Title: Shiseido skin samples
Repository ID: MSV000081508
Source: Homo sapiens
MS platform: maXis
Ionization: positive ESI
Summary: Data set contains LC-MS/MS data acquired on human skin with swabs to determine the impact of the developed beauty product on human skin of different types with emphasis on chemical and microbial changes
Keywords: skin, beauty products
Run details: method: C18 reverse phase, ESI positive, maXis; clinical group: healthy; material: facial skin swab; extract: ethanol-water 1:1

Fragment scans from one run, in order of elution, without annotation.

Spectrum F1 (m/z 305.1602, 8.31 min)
# mass,relative abundance
148.9406,75
235.8908,59
251.1245,58
254.9041,43
262.8927,81
263.8949,66
264.8923,13
280.9168,104
305.1577,999

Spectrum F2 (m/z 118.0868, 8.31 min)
# mass,relative abundance
95.0125,219
118.0865,999

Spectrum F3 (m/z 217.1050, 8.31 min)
# mass,relative abundance
80.9485,276
173.0798,95
174.9561,72
217.1065,999

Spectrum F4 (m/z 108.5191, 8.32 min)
# mass,relative abundance
88.0086,999
100.5081,262

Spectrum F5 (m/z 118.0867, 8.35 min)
# mass,relative abundance
117.9590,120
118.0617,89
118.0863,999

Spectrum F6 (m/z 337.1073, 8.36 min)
# mass,relative abundance
83.1148,255
144.1206,332
172.0509,305
268.2618,195
311.8841,278
321.3033,149
335.1739,191
337.1046,999

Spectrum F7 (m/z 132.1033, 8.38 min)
# mass,relative abundance
115.9643,999
120.0271,891

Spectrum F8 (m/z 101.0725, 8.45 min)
# mass,relative abundance
101.0718,999

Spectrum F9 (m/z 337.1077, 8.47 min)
# mass,relative abundance
218.9321,801
266.9923,543
274.0987,777
277.2156,715
292.9545,752
320.9558,962
335.1854,727
335.2072,678
335.2478,999
335.2929,419

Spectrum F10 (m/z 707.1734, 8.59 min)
# mass,relative abundance
133.0890,40
225.0456,33
250.9742,30
266.9992,31
284.0621,40
286.0521,57
299.3233,59
302.0572,49
309.2743,37
333.2060,44
341.0084,44
357.0612,55
361.0456,45
371.1018,46
372.1030,58
397.2272,33
424.1696,29
439.7898,33
459.3054,43
463.2788,46
523.3450,37
624.9025,72
629.6457,60
636.8951,42
657.7322,32
670.3597,41
683.3890,45
697.9712,34
703.3937,49
704.3854,35
704.4330,30
704.4926,42
704.8484,34
705.2034,38
705.3730,54
707.1666,999

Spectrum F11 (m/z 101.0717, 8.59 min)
# mass,relative abundance
101.0720,999

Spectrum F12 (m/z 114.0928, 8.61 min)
# mass,relative abundance
113.0701,69
114.0580,159
114.0908,999

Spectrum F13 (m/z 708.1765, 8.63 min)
# mass,relative abundance
95.0939,280
103.0785,247
132.9857,240
139.1123,160
171.1025,170
180.8757,179
198.0279,151
255.2344,200
269.2526,177
309.2798,184
313.1959,137
323.2509,127
339.3251,137
353.3449,115
367.7960,144
370.7589,122
372.1087,134
380.0213,158
384.3138,120
468.7911,118
489.3034,113
605.6390,172
618.7150,130
669.9912,191
675.4485,120
687.5095,113
704.9895,240
705.5273,137
708.1865,999

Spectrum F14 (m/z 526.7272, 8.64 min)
# mass,relative abundance
109.1000,195
150.0287,327
190.9015,999
192.1455,53
211.9006,406
265.1460,406
310.2754,218
324.8180,342
341.2104,218
359.1126,222
363.8186,135
388.8682,203
397.8668,188
401.1355,285
411.9556,364
414.2739,237
418.8235,207
441.2527,90
455.3499,293
461.2662,222
524.4368,285

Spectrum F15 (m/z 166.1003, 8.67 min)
# mass,relative abundance
84.0753,138
120.0397,175
121.1029,149
125.0854,152
148.0882,130
149.9471,69
166.0980,999

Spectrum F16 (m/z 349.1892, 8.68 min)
# mass,relative abundance
153.0656,178
169.1248,178
180.8685,196
247.0454,187
349.1862,999

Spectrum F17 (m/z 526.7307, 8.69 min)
# mass,relative abundance
147.0475,183
165.0744,29
190.9001,999
208.9110,202
311.2080,157
343.3239,176
349.2328,95
356.1835,193
478.6837,233
487.0093,43
524.3946,209
525.0847,231

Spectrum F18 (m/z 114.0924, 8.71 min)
# mass,relative abundance
99.0052,181
114.0926,999

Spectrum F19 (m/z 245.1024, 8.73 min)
# mass,relative abundance
230.1375,132
245.1002,999

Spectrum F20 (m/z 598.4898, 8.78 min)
# mass,relative abundance
133.0830,409
143.1024,344
147.1159,445
163.1496,213
177.1043,337
190.9067,391
210.1540,246
245.2258,264
286.1468,152
297.9331,185
312.2721,242
320.8308,304
334.2782,355
350.2721,999
364.3033,445
365.1699,275
380.2812,170
383.2960,221
383.9140,340
393.3614,185
394.1059,159
429.0111,257
434.8306,235
441.7997,290
451.2519,261
466.3376,119
491.2878,304
519.2815,134
533.6680,221
539.3661,174
543.5954,134
563.3712,199
570.1722,163
596.3930,275

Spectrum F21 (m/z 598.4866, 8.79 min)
# mass,relative abundance
109.1021,33
123.1196,37
142.0871,31
151.0989,31
152.0995,28
166.0888,32
172.1085,41
184.1400,35
184.8889,39
189.1684,41
195.1268,40
197.1399,35
221.1414,30
258.2113,27
262.8616,40
276.2336,45
332.2569,33
334.2769,67
335.2726,84
336.2823,34
337.1047,28
349.1836,28
350.2719,47
365.2943,30
380.3004,40
386.7415,37
398.2459,28
424.7402,36
448.8029,32
483.9332,46
512.4422,30
569.3205,28
589.4296,32
593.2004,29
594.0116,41
598.4824,999

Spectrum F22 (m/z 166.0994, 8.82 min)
# mass,relative abundance
85.0368,305
124.0882,999
137.9732,211
166.0954,865

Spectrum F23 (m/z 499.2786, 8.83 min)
# mass,relative abundance
173.0174,65
180.9203,65
226.9405,41
231.1952,42
233.0668,49
243.1251,76
251.1340,73
253.0453,56
277.1543,73
284.8194,68
332.8414,41
348.9469,49
385.3394,50
422.2207,35
432.7569,55
456.8177,44
478.2934,72
499.2764,999

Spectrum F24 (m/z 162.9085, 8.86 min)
# mass,relative abundance
114.9585,514
123.0512,999
138.0304,666
146.0655,492
162.9074,963

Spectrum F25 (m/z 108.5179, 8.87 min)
# mass,relative abundance
99.5110,999

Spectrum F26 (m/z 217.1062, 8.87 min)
# mass,relative abundance
82.9482,133
133.9283,106
159.1569,136
170.1495,111
202.1002,131
217.1064,999

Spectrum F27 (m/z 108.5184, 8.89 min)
# mass,relative abundance
108.0666,526
108.0820,451
108.1114,999
108.5181,569

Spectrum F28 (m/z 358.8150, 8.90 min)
# mass,relative abundance
135.9676,145
190.8993,999
191.9030,217
208.0973,193
208.9131,516
209.9151,260
226.9180,112
311.2307,130
313.1924,33
341.1506,172
357.1951,136

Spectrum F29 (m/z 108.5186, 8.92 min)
# mass,relative abundance
93.0551,871
99.5133,999
100.9775,205

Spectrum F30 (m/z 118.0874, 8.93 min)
# mass,relative abundance
118.0856,999
118.1038,144

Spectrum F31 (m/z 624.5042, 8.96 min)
# mass,relative abundance
121.0992,53
147.1212,43
159.1119,44
161.0870,53
190.9015,43
190.9255,47
222.1839,34
224.0614,39
233.1754,40
234.1804,37
250.1798,44
252.1910,52
255.2341,35
256.9718,51
261.2365,34
278.2188,47
282.8190,43
288.0863,48
308.1960,32
308.2272,161
334.2715,56
338.2273,70
376.2968,53
394.3046,40
395.2760,33
402.3384,113
403.3716,37
434.8173,36
482.3317,49
520.3299,33
535.5133,32
540.0213,34
621.4147,40
622.0295,46
622.8965,35
624.4991,999

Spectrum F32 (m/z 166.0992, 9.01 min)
# mass,relative abundance
80.9477,200
124.0883,402
125.0755,189
151.0972,192
166.1030,999

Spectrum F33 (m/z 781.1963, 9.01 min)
# mass,relative abundance
122.9329,303
151.0416,317
159.1071,273
175.1349,270
177.1072,248
218.9171,259
224.0648,266
226.0392,314
285.0114,525
295.2504,251
297.0800,368
298.0770,354
309.2834,751
311.2302,310
322.9668,306
338.1105,306
356.0734,449
357.0520,416
357.0772,288
375.2064,299
376.0894,332
401.7504,277
409.3661,357
436.7281,251
447.2810,262
535.4911,244
613.2809,259
664.4597,335
671.4572,350
697.6467,310
729.7587,244
737.4354,328
756.9990,284
759.7162,383
779.6771,321
781.1865,999

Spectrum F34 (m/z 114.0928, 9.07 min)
# mass,relative abundance
96.0809,110
114.0920,999

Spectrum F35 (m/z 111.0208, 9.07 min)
# mass,relative abundance
106.0142,698
109.0196,999

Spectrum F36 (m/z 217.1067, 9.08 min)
# mass,relative abundance
80.9484,152
217.1034,999

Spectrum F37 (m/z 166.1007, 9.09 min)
# mass,relative abundance
124.0870,204
125.0829,279
137.1092,106
151.0610,101
166.0985,999

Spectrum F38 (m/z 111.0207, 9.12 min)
# mass,relative abundance
97.0117,999

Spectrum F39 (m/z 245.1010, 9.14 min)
# mass,relative abundance
107.9657,313
121.1009,261
124.0934,368
147.1039,235
202.0981,166
204.1013,194
245.0979,999

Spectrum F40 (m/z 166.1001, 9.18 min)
# mass,relative abundance
112.0574,307
124.0891,656
125.0634,212
125.0836,236
143.1343,54
149.0347,295
166.0986,999
